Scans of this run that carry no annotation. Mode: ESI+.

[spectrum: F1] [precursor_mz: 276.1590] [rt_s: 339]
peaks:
91.0553|0.016
97.0625|0.022
105.0711|0.024
145.0658|0.036
156.0213|0.020
162.0848|0.016
165.1601|0.025
186.0911|0.027
197.1324|0.024
202.1275|0.063
210.9634|0.020
217.1365|0.017
220.0971|0.026
233.1164|0.023
235.1722|0.022
260.1297|0.161
261.1347|0.131
276.1605|1.000

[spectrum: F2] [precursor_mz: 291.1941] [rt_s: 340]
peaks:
85.0994|0.079
89.0585|0.050
157.0995|0.033
160.9664|0.037
175.1124|0.056
193.1188|0.036
203.1082|0.161
204.1103|0.047
216.0678|0.032
219.1408|0.063
233.1491|0.149
249.1862|1.000
250.1864|0.125
265.1792|0.036
266.9255|0.043
271.2822|0.030
282.7134|0.037
291.1964|0.922

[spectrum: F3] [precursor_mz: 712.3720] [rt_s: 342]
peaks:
89.0575|0.219
117.0902|0.239
133.0835|0.293
177.0898|0.152
239.9908|0.129
280.1803|0.158
287.1375|0.184
309.1924|0.139
371.1599|1.000
385.1807|0.448
386.1721|0.165
469.2807|0.145
527.2640|0.142
548.2474|0.152
587.2927|0.648
588.2916|0.245
710.3560|0.135
712.3790|0.584

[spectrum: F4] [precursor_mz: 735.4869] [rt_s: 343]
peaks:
80.0547|0.112
85.1000|0.066
89.0570|0.147
127.1510|0.083
133.0825|0.099
177.1079|0.112
201.0488|0.087
210.1124|0.110
228.2070|0.072
271.2108|0.075
461.8272|0.070
526.2981|0.070
567.0182|0.089
717.0809|0.070
727.3691|0.072
733.3620|0.079
733.4667|0.135
735.4892|1.000

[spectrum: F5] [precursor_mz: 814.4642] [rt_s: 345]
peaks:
89.0577|0.072
133.0862|0.117
144.0741|0.080
200.1544|0.072
313.2724|0.091
325.2777|0.169
354.2528|0.063
427.2244|0.209
445.2293|0.502
446.2423|0.146
488.2727|1.000
489.2799|0.161
617.3925|0.065
738.5109|0.081
759.1320|0.102
811.5071|0.091
812.0956|0.065
812.5114|0.093

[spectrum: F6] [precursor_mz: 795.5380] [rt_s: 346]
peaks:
85.1048|0.081
89.0547|0.093
133.0908|0.086
177.1190|0.086
314.1499|0.088
325.2755|0.079
455.1767|0.074
556.3436|0.112
563.2822|0.074
617.3157|0.074
687.6419|0.114
694.4790|0.117
734.6636|0.074
746.3604|0.121
775.5482|0.090
788.9541|0.148
793.4683|0.143
795.5446|1.000

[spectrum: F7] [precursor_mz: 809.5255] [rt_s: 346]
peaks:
131.0748|0.127
145.1041|0.116
149.0758|0.113
155.0623|0.113
212.1317|0.127
266.1572|0.120
353.1873|0.140
360.2275|0.120
364.2325|0.113
385.1787|0.223
600.7836|0.147
631.0535|0.151
698.7750|0.116
737.5034|0.325
747.2989|0.123
798.9999|0.123
807.9794|0.144
809.5233|1.000

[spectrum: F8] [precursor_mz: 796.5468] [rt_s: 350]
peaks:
89.0559|0.034
194.9983|0.032
282.2745|0.082
313.2757|0.084
387.0037|0.028
433.2248|0.026
434.7758|0.032
436.2774|0.024
454.2928|0.243
455.2965|0.055
715.5193|0.047
777.5534|0.034
792.6010|0.051
793.4764|0.059
793.5184|0.044
793.9644|0.034
795.0066|0.034
796.5478|1.000

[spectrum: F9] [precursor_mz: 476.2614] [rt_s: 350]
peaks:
89.0591|0.359
95.0840|0.190
111.0821|0.173
188.0636|0.190
195.0060|0.591
221.1347|0.260
313.2715|0.302
337.2739|0.231
339.2890|0.215
411.1297|0.215
413.1442|0.351
415.2152|0.235
433.2360|1.000
434.2280|0.178
449.1653|0.306
454.1765|0.422
472.1812|0.363
474.3620|0.269

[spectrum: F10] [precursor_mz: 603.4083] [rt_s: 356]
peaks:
89.0594|0.276
121.0684|0.070
133.0849|0.163
159.0891|0.108
177.1118|0.067
191.7686|0.064
201.1091|0.059
206.8027|0.069
217.2064|0.059
235.1317|0.077
243.1539|0.101
280.1709|0.072
341.2527|0.098
387.2680|0.064
561.3663|0.088
601.3580|0.067
601.4008|0.091
603.4098|1.000

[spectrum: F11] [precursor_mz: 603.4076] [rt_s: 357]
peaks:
85.0983|0.051
87.0452|0.085
89.0586|0.087
97.0636|0.065
106.0805|0.060
133.0844|0.137
184.0883|0.048
199.0932|0.051
248.7190|0.059
289.2180|0.055
545.2330|0.054
547.2914|0.057
556.8472|0.060
585.3572|0.078
596.4092|0.079
601.3284|0.051
601.3772|0.068
603.4105|1.000

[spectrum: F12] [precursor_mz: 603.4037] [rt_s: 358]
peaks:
89.0596|0.067
91.0566|0.050
121.0947|0.050
125.0933|0.054
133.0846|0.134
174.0833|0.054
177.1240|0.072
210.1229|0.065
233.1864|0.062
407.2064|0.059
471.7352|0.055
556.3490|0.094
561.3640|0.088
577.6747|0.062
584.3639|0.053
591.3774|0.064
601.3387|0.069
603.4090|1.000

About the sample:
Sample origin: Homo sapiens
Acquired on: maXis impact HD
Extract: 90% ethanol-water
Material: stool (fecal swab)
Method: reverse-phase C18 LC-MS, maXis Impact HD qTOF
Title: American Gut Phase 1 - Metabolomics
